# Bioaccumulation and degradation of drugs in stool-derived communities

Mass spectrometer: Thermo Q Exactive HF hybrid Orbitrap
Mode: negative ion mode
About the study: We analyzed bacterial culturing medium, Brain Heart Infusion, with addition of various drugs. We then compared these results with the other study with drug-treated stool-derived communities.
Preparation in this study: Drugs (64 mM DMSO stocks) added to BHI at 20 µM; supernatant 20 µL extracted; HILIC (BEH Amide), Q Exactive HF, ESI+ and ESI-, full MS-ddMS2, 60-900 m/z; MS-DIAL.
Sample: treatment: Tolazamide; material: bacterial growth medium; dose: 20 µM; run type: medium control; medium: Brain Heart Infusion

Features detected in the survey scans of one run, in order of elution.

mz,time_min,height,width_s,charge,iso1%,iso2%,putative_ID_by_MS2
218.122,2.59,1.9e6,6,-,-,-,
251.104,2.59,1.5e6,2,1,19,-,
385.209,2.59,1.5e6,2,1,14,-,
257.078,2.59,2.3e7,2,1,10,-,C10H13N2O6-
133.013,2.59,1.9e7,2,1,4,-,C4H5O5-
116.928,2.59,3.7e6,2,-,-,-,
182.996,2.59,2.4e6,2,-,-,-,
177.040,2.59,1.9e6,3,-,-,-,
328.115,2.59,1.8e6,2,-,-,-,
87.008,2.59,1.7e6,2,-,-,-,
191.069,2.60,5.0e6,3,-,-,-,
186.040,2.60,2.0e6,2,-,-,-,
111.008,2.61,1.1e7,2,-,-,-,
191.064,2.61,2.5e6,2,-,-,-,
191.009,2.61,2.3e6,3,-,-,-,
342.167,2.61,1.9e6,2,-,-,-,C15H24N3O6-
243.062,2.62,2.2e7,2,1,9,-,C9H11N2O6-
173.093,2.62,1.9e7,2,1,7,-,C7H13N2O3-
135.029,2.62,1.1e7,3,1,5,1,Threonic acid; C4H8O5 [M-H]-
185.093,2.62,2.0e6,2,-,-,-,C8H13N2O3-
259.130,2.63,2.8e7,3,1,12,1,
215.067,2.63,1.7e7,2,1,9,-,
112.985,2.65,6.3e6,1,-,-,-,
256.094,2.65,5.4e6,3,1,12,-,
232.046,2.65,1.7e6,3,-,-,-,
217.119,2.66,1.8e7,7,-,-,-,C9H17N2O4-
91.003,2.66,3.7e6,4,1,4,-,
672.337,2.66,3.2e6,3,1,33,9,
330.167,2.66,3.0e6,3,-,-,-,
235.076,2.66,1.6e6,3,-,-,-,
397.183,2.66,1.6e6,2,-,-,-,
174.077,2.66,2.8e7,2,1,8,-,C7H12NO4-
203.103,2.66,1.0e7,2,1,9,-,
258.146,2.66,9.6e6,3,1,13,-,
426.236,2.66,3.9e6,3,1,23,-,
130.087,2.66,3.3e6,27,-,-,-,
383.059,2.66,2.8e6,2,1,13,-,
237.088,2.66,2.5e6,3,-,-,-,
293.049,2.66,2.3e6,3,1,10,-,
274.141,2.66,2.2e6,4,1,19,-,C11H20N3O5-
173.009,2.66,2.0e6,8,-,-,-,
412.220,2.66,1.7e6,3,1,15,-,
191.019,2.67,3.0e8,8,1,7,1,Citric acid; C6H8O7 [M-H]-
179.056,2.67,2.7e8,2,1,7,1,
359.120,2.67,3.5e7,2,1,14,3,
111.008,2.67,1.0e7,6,1,7,-,
230.114,2.67,4.2e6,2,-,-,-,
213.007,2.67,3.5e6,2,-,-,-,
161.045,2.67,2.2e6,2,-,-,-,
425.178,2.67,1.9e6,2,1,21,-,
342.167,2.68,1.1e7,3,1,13,-,C15H24N3O6-
290.088,2.68,7.1e6,7,-,-,-,C11H16NO8-
88.039,2.68,4.2e6,3,-,-,-,
231.931,2.68,4.2e6,7,-,-,-,
277.086,2.68,3.6e6,2,1,12,-,
318.167,2.68,2.6e6,2,1,15,-,
230.067,2.68,1.8e6,2,-,-,-,
345.104,2.68,1.6e6,2,-,-,-,
278.125,2.68,1.5e6,3,-,-,-,
165.040,2.68,1.5e7,3,1,5,-,C5H9O6-
301.152,2.68,4.5e6,3,1,13,-,C12H21N4O5-
316.151,2.68,4.4e6,4,1,12,-,C13H22N3O6-
304.152,2.68,3.3e6,3,1,15,-,
386.121,2.68,3.2e6,2,1,17,-,
244.130,2.69,1.6e7,4,1,12,-,C10H18N3O4-
242.078,2.69,4.2e6,3,1,8,-,
112.985,2.71,8.0e6,3,-,-,-,
267.146,2.71,4.0e6,3,1,12,-,
215.103,2.71,2.8e6,3,-,-,-,
288.157,2.71,2.5e6,2,-,-,-,
115.920,2.71,1.6e6,8,-,-,-,
339.033,2.71,1.6e6,3,1,13,11,
118.050,2.71,1.2e8,2,1,5,1,C4H9NO3 [M-H]-
245.114,2.71,3.7e7,2,1,11,1,C10H17N2O5-
138.970,2.71,9.7e6,2,-,-,-,
442.231,2.71,5.5e6,3,1,18,3,
304.034,2.71,4.0e6,2,-,-,-,
302.136,2.71,2.9e6,4,-,-,-,
346.162,2.71,2.9e6,6,1,15,-,C14H24N3O7-
74.024,2.71,2.6e6,2,-,-,-,
232.046,2.71,2.5e6,2,1,10,-,
116.071,2.71,2.0e6,3,1,7,19,
170.990,2.71,1.8e6,2,-,-,-,
484.242,2.71,1.8e6,2,1,18,-,
309.109,2.71,1.5e6,2,-,-,-,
231.098,2.72,2.2e7,2,1,10,2,C9H15N2O5-
190.969,2.72,3.7e6,8,-,-,-,
94.980,2.72,1.6e6,2,-,-,-,
159.077,2.73,6.9e6,3,1,7,-,
112.985,2.73,6.6e6,8,-,-,-,
203.103,2.73,1.0e7,2,1,9,-,
344.040,2.73,4.6e6,2,1,8,-,
164.071,2.73,1.6e6,38,-,-,-,C9H10NO2-
388.173,2.74,2.7e6,3,1,18,-,C16H26N3O8-
318.167,2.74,1.8e6,2,-,-,-,
374.157,2.74,1.6e6,5,1,15,-,
364.199,2.75,1.4e7,3,1,19,2,C17H26N5O4-
260.125,2.75,1.0e7,2,1,12,1,
580.310,2.75,2.4e6,2,1,30,-,
228.099,2.75,5.9e6,2,1,10,-,C9H14N3O4-
243.099,2.75,2.9e6,2,1,12,-,
558.278,2.75,2.8e6,3,1,29,7,
655.259,2.75,2.8e6,2,1,38,10,
387.115,2.76,2.5e6,2,1,15,-,
332.146,2.77,3.9e6,5,1,15,-,C13H22N3O7-
91.003,2.77,3.6e6,11,-,-,-,
116.071,2.77,1.6e6,2,-,-,-,
164.038,2.78,1.1e7,2,-,-,-,Methionine sulfoxide; C5H11NO3S [M-H]-
463.151,2.78,2.4e6,2,1,20,-,
345.178,2.78,4.7e6,3,1,15,-,
265.094,2.78,4.6e6,3,1,11,-,
346.056,2.78,3.6e6,2,1,13,-,3'-AMP; C10H14N5O7P [M-H]-
230.114,2.78,1.8e6,3,-,-,-,C9H16N3O4-
302.101,2.79,1.5e7,2,1,10,2,C9H21NO8P-
242.080,2.79,2.5e6,2,1,7,-,C7H17NO6P-
286.189,2.79,2.2e6,5,1,12,-,C12H24N5O3-
145.061,2.80,1.3e7,2,1,5,-,
245.043,2.80,1.8e6,2,1,6,-,
104.034,2.81,6.0e7,2,1,4,1,
189.088,2.81,8.5e6,2,1,7,-,
242.114,2.81,4.2e6,2,1,10,-,
256.130,2.81,3.9e6,2,1,14,-,
267.146,2.81,3.9e6,3,1,12,-,
107.053,2.81,1.8e6,2,-,-,-,
475.205,2.81,1.5e6,2,1,21,-,
323.029,2.81,7.2e6,2,1,10,-,
258.182,2.81,5.0e6,5,1,14,-,C12H24N3O3-
213.007,2.81,2.2e6,2,-,-,-,
131.045,2.82,4.3e7,2,1,4,1,
128.034,2.82,1.6e7,2,1,5,-,
360.141,2.82,5.8e6,2,1,15,-,
190.072,2.82,4.8e6,3,1,8,-,
113.035,2.82,3.3e6,2,-,-,-,
196.976,2.82,2.1e6,2,-,-,-,
114.019,2.82,1.7e6,2,-,-,-,
191.064,2.82,1.6e6,3,-,-,-,
146.045,2.82,3.4e8,2,1,6,1,C5H8NO4-
195.051,2.82,1.7e7,3,1,7,2,C6H12O7 [M-H]-
102.055,2.82,1.3e7,2,1,3,-,
618.263,2.82,2.2e6,2,1,21,-,
149.064,2.82,1.9e6,2,-,-,-,
245.971,2.82,1.7e6,2,-,-,-,
288.120,2.82,1.6e6,4,1,13,-,
219.098,2.83,7.4e6,2,1,8,-,
227.115,2.83,3.9e6,2,1,9,-,C9H15N4O3-
191.070,2.83,2.0e6,2,-,-,-,
217.083,2.84,1.4e7,2,1,8,-,C8H13N2O5-
228.099,2.84,1.8e6,2,-,-,-,C9H14N3O4-
214.048,2.85,1.5e7,2,1,5,-,C5H13NO6P-
395.205,2.85,1.8e6,5,1,18,-,
168.981,2.85,1.2e7,2,1,3,5,
359.157,2.85,8.5e6,2,1,15,2,C14H23N4O7-
550.216,2.85,2.4e6,2,1,27,-,
225.061,2.86,9.2e6,3,1,7,2,
175.072,2.86,6.4e6,3,1,7,-,C6H11N2O4-
488.162,2.86,2.2e6,2,1,20,-,
556.165,2.86,2.0e6,2,-,-,-,
203.067,2.87,5.0e6,3,1,7,-,C7H11N2O5-
111.008,2.87,3.9e6,2,-,-,-,
243.018,2.87,2.9e6,2,-,-,-,C6H11O8S-
517.189,2.87,2.3e6,2,1,21,-,
461.189,2.87,2.2e6,3,1,24,-,
387.115,2.87,4.3e7,2,1,15,3,
247.093,2.87,6.5e6,3,1,10,-,
455.102,2.87,2.6e6,2,1,16,-,
404.105,2.87,1.8e6,3,1,14,-,
216.099,2.88,2.6e6,2,1,10,-,Alanyl-l-glutamine; C8H15N3O4 [M-H]-
524.248,2.88,1.8e6,2,1,25,-,
132.029,2.89,1.9e7,2,-,-,-,C4H6NO4-
233.078,2.89,4.3e6,2,1,9,-,C8H13N2O6-
474.147,2.89,4.2e6,1,-,-,-,
444.229,2.89,1.9e6,2,1,23,-,
96.968,2.89,7.4e6,2,-,-,-,
205.083,2.89,5.4e6,2,1,8,-,
244.167,2.89,3.1e6,3,1,12,-,
176.056,2.89,2.6e6,2,-,-,-,C6H10NO5-
317.147,2.89,2.2e6,2,1,12,-,C12H21N4O6-
346.126,2.89,1.6e6,2,1,14,-,
132.029,2.90,9.7e7,2,1,4,1,C4H6NO4-
88.039,2.90,4.4e6,1,-,-,-,
241.002,2.90,3.0e6,2,1,5,-,C6H9O8S-
439.086,2.90,2.3e6,2,-,-,-,
275.089,2.90,2.0e6,2,1,9,-,
78.958,2.91,1.1e7,2,-,-,-,
230.007,2.91,3.5e6,2,-,-,-,
194.946,2.91,6.7e7,2,1,0,2,
176.935,2.91,2.3e7,2,-,-,-,
196.894,2.91,3.3e6,2,-,-,-,
88.039,2.91,2.6e6,2,-,-,-,
390.901,2.91,2.1e6,2,-,-,-,
96.969,2.92,1.3e8,2,1,0,1,
292.924,2.92,1.9e7,2,-,-,-,
142.974,2.92,1.5e6,3,-,-,-,
207.992,2.93,3.4e6,2,-,-,-,C5H6NO6S-
91.003,2.93,3.2e6,3,-,-,-,
252.039,2.94,2.8e6,2,-,-,-,
362.051,2.94,2.4e6,2,1,9,-,
191.070,2.94,1.7e6,2,-,-,-,
112.985,2.94,6.2e6,5,-,-,-,
474.184,2.94,2.1e6,2,1,23,-,
219.062,2.95,9.8e6,2,1,8,-,
271.081,2.95,4.8e6,3,1,7,-,
232.094,2.95,3.6e6,2,1,10,-,C8H14N3O5-
173.104,2.96,1.0e8,2,1,6,-,C6H13N4O2-
154.062,2.96,6.3e7,2,1,7,-,
131.082,2.96,8.2e6,2,1,5,-,
191.067,2.96,7.2e6,2,1,6,-,
347.216,2.96,3.3e6,2,-,-,-,C12H27N8O4-
334.126,2.96,3.1e6,3,1,13,8,
384.225,2.96,2.4e6,2,1,16,-,
176.056,2.96,2.0e6,4,1,9,-,C6H10NO5-
331.199,2.96,1.8e6,3,1,17,-,
469.278,2.96,1.6e6,3,1,26,-,
145.098,2.96,6.2e7,1,1,6,-,
255.110,2.96,4.9e6,3,1,11,-,
333.142,2.96,1.7e6,2,1,13,-,
373.209,2.96,1.7e6,3,1,17,-,
128.035,2.96,1.5e6,12,-,-,-,
225.099,2.97,9.4e6,2,1,8,-,C9H13N4O3-
261.073,2.97,4.7e6,3,1,10,-,C9H13N2O7-
488.200,2.97,3.6e6,2,1,23,-,
218.078,2.97,2.4e6,2,1,9,11,
575.232,2.97,1.8e6,3,1,21,-,
260.089,2.97,1.8e6,4,1,11,-,
216.135,2.98,7.8e6,3,1,10,-,C9H18N3O3-
244.141,2.98,1.7e6,2,1,10,-,C9H18N5O3-
319.126,2.99,4.1e6,2,1,11,2,C11H19N4O7-
258.039,2.99,2.1e6,2,-,-,-,
389.132,2.99,2.4e6,2,1,17,-,
241.094,2.99,2.0e6,3,1,11,-,
247.057,2.99,1.5e6,3,1,11,-,C8H11N2O7-
246.146,3.01,2.7e6,3,1,11,-,
375.116,3.02,3.4e6,3,1,13,3,
274.141,3.02,2.0e6,3,1,12,-,C11H20N3O5-
202.119,3.02,1.7e6,3,1,8,-,
275.125,3.03,2.8e6,2,1,12,-,
331.163,3.03,1.9e6,2,1,15,-,C13H23N4O6-
549.217,3.03,1.6e6,2,1,26,-,
111.008,3.03,1.5e6,7,-,-,-,
232.130,3.04,2.1e6,3,1,9,-,
260.125,3.04,1.9e6,3,1,10,-,C10H18N3O5-
221.060,3.04,4.0e6,2,1,8,5,C7H14N2O4S [M-H]-
114.932,3.06,2.7e6,2,-,-,-,
112.936,3.06,5.0e7,2,-,-,-,
114.932,3.07,4.7e6,2,-,-,-,
130.087,3.08,2.1e6,7,-,-,-,
194.927,3.08,1.1e7,2,-,-,-,
96.969,3.11,1.8e6,5,-,-,-,
112.985,3.12,5.3e6,5,-,-,-,
96.969,3.16,1.8e6,1,-,-,-,
96.969,3.18,2.0e6,3,-,-,-,
96.969,3.20,1.9e6,2,-,-,-,
112.985,3.21,6.5e6,6,-,-,-,
231.932,3.22,1.7e6,27,-,-,-,
112.985,3.23,6.7e6,1,-,-,-,
130.087,3.23,2.3e6,6,-,-,-,
112.985,3.26,6.9e6,2,-,-,-,
130.087,3.26,2.1e6,9,-,-,-,
96.969,3.29,1.7e6,3,-,-,-,
112.985,3.32,7.4e6,4,-,-,-,
96.969,3.34,1.7e6,3,-,-,-,
112.985,3.38,8.0e6,2,-,-,-,
112.985,3.41,8.8e6,3,-,-,-,
130.087,3.41,2.1e6,2,-,-,-,
96.969,3.44,1.7e6,4,-,-,-,
112.985,3.44,9.0e6,1,-,-,-,
116.928,3.45,1.5e6,2,-,-,-,
112.985,3.47,8.8e6,3,-,-,-,
130.087,3.48,2.2e6,3,-,-,-,
96.969,3.48,1.5e6,7,-,-,-,
116.928,3.53,2.3e6,6,-,-,-,
130.087,3.53,2.1e6,4,-,-,-,
112.985,3.54,9.0e6,6,-,-,-,
116.928,3.59,2.6e6,6,-,-,-,
130.087,3.59,2.2e6,4,-,-,-,
130.087,3.64,2.1e6,1,-,-,-,
116.928,3.67,2.4e6,5,-,-,-,
112.985,3.67,8.5e6,4,-,-,-,
112.985,3.70,8.4e6,4,-,-,-,
130.087,3.71,2.2e6,1,-,-,-,
116.928,3.79,2.1e6,4,-,-,-,
